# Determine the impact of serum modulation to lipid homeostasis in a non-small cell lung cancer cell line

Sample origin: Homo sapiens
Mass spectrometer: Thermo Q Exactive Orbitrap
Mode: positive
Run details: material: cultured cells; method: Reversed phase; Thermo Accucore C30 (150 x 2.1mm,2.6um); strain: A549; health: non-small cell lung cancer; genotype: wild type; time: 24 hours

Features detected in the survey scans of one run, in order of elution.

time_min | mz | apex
19.26 | 792.552 | 5.1e5
19.26 | 807.658 | 4.1e5
19.26 | 802.643 | 3.9e5
19.26 | 629.550 | 2.6e5
19.26 | 810.668 | 2.1e5
19.26 | 782.608 | 2.1e5
19.26 | 1130.293 | 1.5e5
19.26 | 601.522 | 1.2e5
19.27 | 598.603 | 3.0e5
19.27 | 897.686 | 2.9e5
19.27 | 894.677 | 2.7e5
19.27 | 852.647 | 1.5e5
19.28 | 759.591 | 8.8e5
19.28 | 548.540 | 1.6e5
19.29 | 758.588 | 9.8e5
19.29 | 784.585 | 6.4e5
19.29 | 809.665 | 5.1e5
19.29 | 862.630 | 2.4e5
19.29 | 808.661 | 2.3e5
19.29 | 779.566 | 2.0e5
19.29 | 420.223 | 1.7e5
19.29 | 808.637 | 1.5e5
19.29 | 857.663 | 1.4e5
19.29 | 622.649 | 1.3e5
19.29 | 837.686 | 1.1e5
19.30 | 600.519 | 2.6e5
19.30 | 566.551 | 2.5e5
19.30 | 776.559 | 1.4e5
19.30 | 793.702 | 5.9e5
19.30 | 787.593 | 4.1e5
19.30 | 741.562 | 1.7e5
19.30 | 556.442 | 1.1e5
19.31 | 812.695 | 9.0e5
19.31 | 824.664 | 8.3e5
19.31 | 734.607 | 5.8e5
19.31 | 833.693 | 4.2e5
19.31 | 832.691 | 3.5e5
19.31 | 617.466 | 2.5e5
19.31 | 855.656 | 2.2e5
19.31 | 846.636 | 1.5e5
19.31 | 512.416 | 1.5e5
19.31 | 698.359 | 1.4e5
19.31 | 616.564 | 1.3e5
19.31 | 835.679 | 1.2e5
19.31 | 333.299 | 1.1e5
19.32 | 825.647 | 1.0e6
19.32 | 825.667 | 1.0e6
19.32 | 837.617 | 5.4e5
19.32 | 621.577 | 1.7e5
19.32 | 743.570 | 1.6e5
19.33 | 730.532 | 1.4e5
19.33 | 590.229 | 1.1e5
19.34 | 824.643 | 7.2e5
19.34 | 839.620 | 6.6e5
19.34 | 819.629 | 6.3e5
19.34 | 826.571 | 5.6e5
19.34 | 818.714 | 2.9e5
19.34 | 639.565 | 2.5e5
19.34 | 878.584 | 2.0e5
19.34 | 781.620 | 2.0e5
19.34 | 821.724 | 1.9e5
19.34 | 801.110 | 1.8e5
19.34 | 802.113 | 1.7e5
19.34 | 630.332 | 1.6e5
19.34 | 417.729 | 1.6e5
19.34 | 619.571 | 1.3e5
19.34 | 881.595 | 1.3e5
19.34 | 496.275 | 1.1e5
19.35 | 830.685 | 6.4e5
19.35 | 829.581 | 3.6e5
19.35 | 723.565 | 3.2e5
19.35 | 675.508 | 2.0e5
19.35 | 829.661 | 1.8e5
19.35 | 838.615 | 1.7e5
19.35 | 468.389 | 1.1e5
19.36 | 720.554 | 8.9e5
19.36 | 818.626 | 5.2e5
19.36 | 596.328 | 2.3e5
19.36 | 736.608 | 1.5e5
19.37 | 817.711 | 7.4e5
19.37 | 761.643 | 2.9e5
19.37 | 835.658 | 2.6e5
19.37 | 848.649 | 1.9e5
19.37 | 779.613 | 1.7e5
19.37 | 888.443 | 1.3e5
19.39 | 784.622 | 3.2e5
19.39 | 828.657 | 2.6e5
19.39 | 835.701 | 1.8e5
19.39 | 828.578 | 1.5e5
19.39 | 837.664 | 1.4e5
19.40 | 833.650 | 6.7e5
19.40 | 776.598 | 5.7e5
19.40 | 764.630 | 5.0e5
19.40 | 819.717 | 3.9e5
19.40 | 778.606 | 3.1e5
19.40 | 819.693 | 3.0e5
19.40 | 804.589 | 1.9e5
19.40 | 616.586 | 1.7e5
19.40 | 617.589 | 1.6e5
19.40 | 537.165 | 1.5e5
19.40 | 848.629 | 1.4e5
19.40 | 367.269 | 1.2e5
19.41 | 608.560 | 1.0e6
19.41 | 831.688 | 8.0e5
19.41 | 610.566 | 3.7e5
19.41 | 821.701 | 3.7e5
19.41 | 825.714 | 2.3e5
19.41 | 807.599 | 2.3e5
19.41 | 371.326 | 1.9e5
19.41 | 809.606 | 1.8e5
19.41 | 769.647 | 1.6e5
19.41 | 691.588 | 1.6e5
19.41 | 614.580 | 1.6e5
19.41 | 618.593 | 1.6e5
19.41 | 850.250 | 1.4e5
19.41 | 600.468 | 1.2e5
19.41 | 780.213 | 1.1e5
19.41 | 740.657 | 1.0e5
19.42 | 778.575 | 7.3e5
19.42 | 864.647 | 5.8e5
19.42 | 765.631 | 5.2e5
19.42 | 781.584 | 4.4e5
19.42 | 703.574 | 4.1e5
19.42 | 733.555 | 2.8e5
19.42 | 762.412 | 2.4e5
19.42 | 470.260 | 1.3e5
19.43 | 773.624 | 9.7e5
19.43 | 767.639 | 2.2e5
19.43 | 689.581 | 2.1e5
19.43 | 619.597 | 2.0e5
19.43 | 825.612 | 1.7e5
19.43 | 503.107 | 1.6e5
19.43 | 784.526 | 1.6e5
19.43 | 620.599 | 1.6e5
19.43 | 343.295 | 1.5e5
19.43 | 765.668 | 1.4e5
19.43 | 785.609 | 1.4e5
19.44 | 790.534 | 3.8e5
19.44 | 834.653 | 3.8e5
19.44 | 785.588 | 2.8e5
19.44 | 715.593 | 1.4e5
19.44 | 248.059 | 1.4e5
19.44 | 844.223 | 1.3e5
19.44 | 815.214 | 1.3e5
19.44 | 512.379 | 1.1e5
19.45 | 759.592 | 5.1e5
19.45 | 781.593 | 2.5e5
19.45 | 357.066 | 1.3e5
19.45 | 577.125 | 1.2e5
19.46 | 758.588 | 4.6e5
19.46 | 822.600 | 4.5e5
19.46 | 776.558 | 2.7e5
19.46 | 860.271 | 2.3e5
19.46 | 738.541 | 1.2e5
19.46 | 982.275 | 1.2e5
19.46 | 704.212 | 1.2e5
19.47 | 719.568 | 4.1e5
19.47 | 808.584 | 1.1e5
19.48 | 845.664 | 6.6e5
19.48 | 896.683 | 1.2e5
19.48 | 299.200 | 1.1e5
19.49 | 839.635 | 3.3e5
19.49 | 977.313 | 2.2e5
19.49 | 712.339 | 1.8e5
19.49 | 891.666 | 1.1e5
19.49 | 848.652 | 1.1e5
19.50 | 847.671 | 3.2e5
19.50 | 372.319 | 1.2e5
19.51 | 840.648 | 9.3e5
19.51 | 796.586 | 8.2e5
19.51 | 1188.372 | 2.7e5
19.51 | 843.657 | 7.4e5
19.51 | 846.667 | 3.6e5
19.51 | 818.567 | 1.2e5
19.52 | 767.580 | 1.6e5
19.52 | 733.555 | 1.2e5
19.52 | 1192.371 | 1.0e5
19.53 | 837.685 | 2.2e5
19.54 | 601.551 | 2.7e5
19.54 | 798.599 | 2.0e5
19.54 | 709.515 | 1.9e5
19.54 | 598.541 | 1.5e5
19.54 | 1204.311 | 1.4e5
19.54 | 606.506 | 1.2e5
19.54 | 685.436 | 1.1e5
19.55 | 1205.313 | 1.7e5
19.56 | 332.321 | 8.3e5
19.56 | 316.290 | 7.3e5
19.56 | 769.624 | 3.1e5
19.56 | 737.617 | 2.2e5
19.56 | 849.679 | 1.5e5
19.56 | 1194.065 | 1.1e5
19.57 | 631.604 | 6.6e5
19.57 | 624.502 | 4.3e5
19.57 | 602.567 | 2.4e5
19.57 | 627.566 | 2.2e5
19.57 | 781.636 | 1.5e5
19.57 | 719.580 | 1.1e5
19.57 | 607.521 | 1.0e5
19.58 | 776.618 | 2.3e5
